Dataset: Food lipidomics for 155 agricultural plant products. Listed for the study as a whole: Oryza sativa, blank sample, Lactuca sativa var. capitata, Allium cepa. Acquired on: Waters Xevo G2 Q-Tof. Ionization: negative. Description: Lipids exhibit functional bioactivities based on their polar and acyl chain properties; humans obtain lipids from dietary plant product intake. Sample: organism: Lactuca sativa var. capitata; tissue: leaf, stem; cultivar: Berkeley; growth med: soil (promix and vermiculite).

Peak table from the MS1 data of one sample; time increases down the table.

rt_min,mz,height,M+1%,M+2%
5.89,887.6365,2.4e2,-,-
5.89,770.6506,1.8e2,-,-
5.90,912.6611,4.4e2,-,-
5.90,763.5906,4.4e2,-,-
5.90,696.4739,3.6e2,-,-
5.90,195.8098,2.7e2,-,-
5.90,793.6147,2.2e2,-,-
5.90,951.4996,2.1e2,-,-
5.91,748.6552,6.6e2,59,-
5.91,842.5790,5.7e2,-,-
5.91,703.6071,5.0e2,-,-
5.91,195.8147,3.7e2,-,-
5.92,695.6327,6.7e2,-,-
5.92,826.5613,3.1e2,-,-
5.92,753.6450,3.0e2,-,-
5.92,898.6779,2.9e2,-,-
5.92,759.6346,2.8e2,-,-
5.92,922.6765,1.5e2,-,-
5.93,703.5962,5.1e2,-,-
5.93,792.6065,4.7e2,-,-
5.93,778.6667,3.0e2,-,-
5.93,754.6389,2.6e2,-,-
5.93,1125.7169,2.1e2,-,-
5.95,901.6601,4.8e2,-,-
5.95,320.7173,2.4e2,-,-
5.95,1127.6992,1.5e2,-,-
5.96,886.6676,6.3e2,54,-
5.96,724.6349,2.6e2,-,-
5.96,940.6970,1.5e2,-,-
5.97,902.6524,4.3e2,-,-
5.97,897.6707,4.1e2,-,-
5.97,912.6761,3.9e2,-,-
5.98,852.6371,2.3e2,-,-
5.98,137.0111,2.0e2,-,-
5.99,671.4568,4.4e2,-,-
5.99,838.6404,3.8e2,-,-
5.99,863.6445,1.8e2,-,-
6.01,899.6463,3.0e2,-,-
6.01,685.4761,1.5e2,-,-
6.01,802.5540,3.6e2,-,-
6.01,797.6002,3.2e2,-,-
6.01,174.9593,2.2e2,-,-
6.02,872.6673,6.6e2,-,-
6.02,847.6305,4.9e2,-,-
6.02,912.6544,3.7e2,-,-
6.02,835.6328,3.0e2,-,-
6.02,589.5095,3.0e2,-,-
6.04,727.6070,6.3e2,-,-
6.05,838.6241,4.2e2,-,-
6.05,862.6523,2.4e2,-,-
6.06,766.6228,3.3e2,-,-
6.07,693.4462,6.1e2,30,-
6.08,121.0298,4.3e2,-,-
6.08,954.7153,2.1e2,-,-
6.09,197.8070,4.1e2,-,-
6.09,732.6290,2.5e2,-,-
6.09,599.5283,2.2e2,-,-
6.11,195.8130,2.5e2,-,-
6.12,901.6811,5.1e2,-,-
6.12,756.6501,4.1e2,-,-
6.12,669.4478,3.7e2,-,-
6.12,666.6384,2.6e2,-,-
6.12,1072.7279,1.9e2,-,-
6.13,696.4730,1.7e2,-,-
6.13,704.6167,6.5e2,-,-
6.13,1082.7597,6.2e2,-,-
6.13,862.6708,3.9e2,-,-
6.14,939.5461,2.8e2,-,-
6.14,751.6696,2.5e2,-,-
6.14,726.6547,2.0e2,-,-
6.14,124.0521,1.9e2,-,-
6.14,873.6719,4.4e2,-,-
6.14,897.6916,3.2e2,-,-
6.14,742.6601,3.2e2,-,-
6.14,694.4471,2.3e2,-,-
6.14,868.6089,1.7e2,-,-
6.15,747.6348,5.6e2,-,-
6.15,320.7146,2.0e2,-,-
6.15,1006.7612,1.9e2,-,-
6.16,176.8373,6.6e2,-,-
6.16,793.6828,4.8e2,-,-
6.16,741.6471,3.2e2,-,-
6.16,773.6779,1.6e2,-,-
6.17,792.6858,5.4e2,-,-
6.17,813.6419,2.1e2,-,-
6.18,889.6673,3.8e2,-,-
6.18,142.8812,3.5e2,-,-
6.18,794.6705,2.9e2,-,-
6.18,798.6520,2.6e2,-,-
6.18,197.8080,2.3e2,-,-
6.18,900.6992,1.8e2,-,-
6.19,851.6272,4.5e2,-,-
6.19,144.8804,3.8e2,-,-
6.19,912.6593,2.7e2,-,-
6.19,822.6686,2.0e2,-,-
6.19,589.5103,4.9e2,-,-
6.19,1005.7441,2.6e2,-,-
6.20,852.6456,4.9e2,-,-
6.20,1032.7863,3.6e2,-,-
6.20,694.4607,3.5e2,-,-
6.20,137.0080,2.8e2,-,-
6.20,766.6146,2.6e2,-,-
6.20,794.6818,2.0e2,-,-
6.20,951.5168,1.7e2,-,-
6.21,588.5077,6.0e2,-,-
6.21,106.0379,3.6e2,-,-
6.21,945.7554,2.5e2,-,-
6.21,748.6451,2.1e2,-,-
6.21,669.4403,2.0e2,-,-
6.22,180.8404,5.5e2,-,-
6.22,1128.7212,3.4e2,66,-
6.22,169.8772,1.5e2,-,-
6.22,827.6395,4.3e2,-,-
6.22,887.6613,4.1e2,-,-
6.22,877.6635,3.8e2,-,-
6.22,944.7383,3.7e2,64,-
6.22,888.5347,2.0e2,-,-
6.22,150.0659,1.6e2,-,-
6.23,904.6597,5.8e2,-,-
6.23,695.4738,5.4e2,-,-
6.23,872.6734,4.5e2,-,-
6.23,894.6587,4.0e2,-,-
6.23,991.7427,3.6e2,-,-
6.23,934.7134,2.6e2,-,-
6.23,793.4240,2.2e2,-,-
6.23,138.0664,1.7e2,-,-
6.24,764.6251,4.3e2,-,-
6.24,825.6295,2.8e2,-,-
6.24,997.7218,1.9e2,-,-
6.24,187.9416,1.8e2,-,-
6.24,895.6745,1.5e2,-,-
6.24,887.6817,5.3e2,-,-
6.24,691.4240,5.1e2,-,-
6.24,876.6622,4.6e2,-,-
6.24,694.4580,3.4e2,-,-
6.24,944.7119,3.4e2,-,-
6.24,961.7214,2.2e2,-,-
6.24,992.7444,2.1e2,-,-
6.24,710.6424,1.7e2,-,-
6.25,1093.7525,3.6e2,-,-
6.25,938.5420,3.4e2,-,-
6.25,1055.7850,3.2e2,-,-
6.25,932.6829,2.1e2,-,-
6.25,1127.7380,5.7e2,45,-
6.25,895.6611,3.5e2,-,-
6.25,852.6553,4.3e2,-,-
6.25,912.6840,4.1e2,-,-
6.25,195.8078,3.2e2,-,-
6.25,843.6082,2.9e2,-,-
6.26,861.6874,4.0e2,-,-
6.26,1101.7766,2.6e2,-,-
6.26,900.5258,1.5e2,-,-
6.26,849.6304,2.7e2,-,-
6.26,698.4775,2.5e2,-,-
6.26,148.0520,2.0e2,-,-
6.27,1031.7541,6.3e2,-,-
6.27,672.4703,3.7e2,-,-
6.27,144.8795,3.0e2,-,-
6.27,902.6729,2.6e2,86,-
6.27,875.6544,5.5e2,-,-
6.27,931.6773,3.3e2,-,-
6.27,905.6661,3.0e2,-,-
6.28,669.4478,3.7e2,-,-
6.28,754.6526,2.4e2,-,-
6.28,939.5364,1.8e2,-,-
6.28,123.0531,1.7e2,-,-
6.28,221.8416,1.6e2,-,-
6.28,871.5594,4.2e2,-,-
6.28,696.4770,3.5e2,-,-
6.28,1056.7888,3.3e2,-,-
6.28,907.6568,1.6e2,-,-
6.29,842.5905,3.9e2,-,-
6.29,1031.7730,3.3e2,-,-
6.29,1101.7654,3.1e2,-,-
6.29,899.6662,3.0e2,-,-
6.29,966.6452,2.7e2,-,-
6.29,932.6725,2.4e2,-,-
6.29,1080.7854,1.8e2,-,-
6.29,877.6659,4.6e2,-,-
6.29,968.7485,2.3e2,-,-
6.29,477.4622,1.9e2,-,-
6.29,860.6658,1.7e2,-,-
6.30,1055.7751,4.4e2,-,-
6.30,142.8805,4.2e2,-,-
6.30,827.6230,2.6e2,-,-
6.30,670.4561,2.4e2,-,-
6.31,1056.7703,5.5e2,-,-
6.31,937.5327,3.1e2,-,-
6.32,1047.7188,5.8e2,82,-
6.32,756.6654,4.0e2,-,-
6.32,160.8419,2.0e2,-,-
6.32,758.4696,1.6e2,-,-
6.33,862.6851,4.0e2,-,-
6.33,672.4564,2.6e2,-,-
6.33,134.0347,2.3e2,-,-
6.33,137.0085,2.0e2,-,-
6.33,324.7075,1.5e2,-,-
6.34,773.6648,5.9e2,59,25
6.34,197.8078,5.4e2,-,-
6.34,1110.7209,2.0e2,-,-
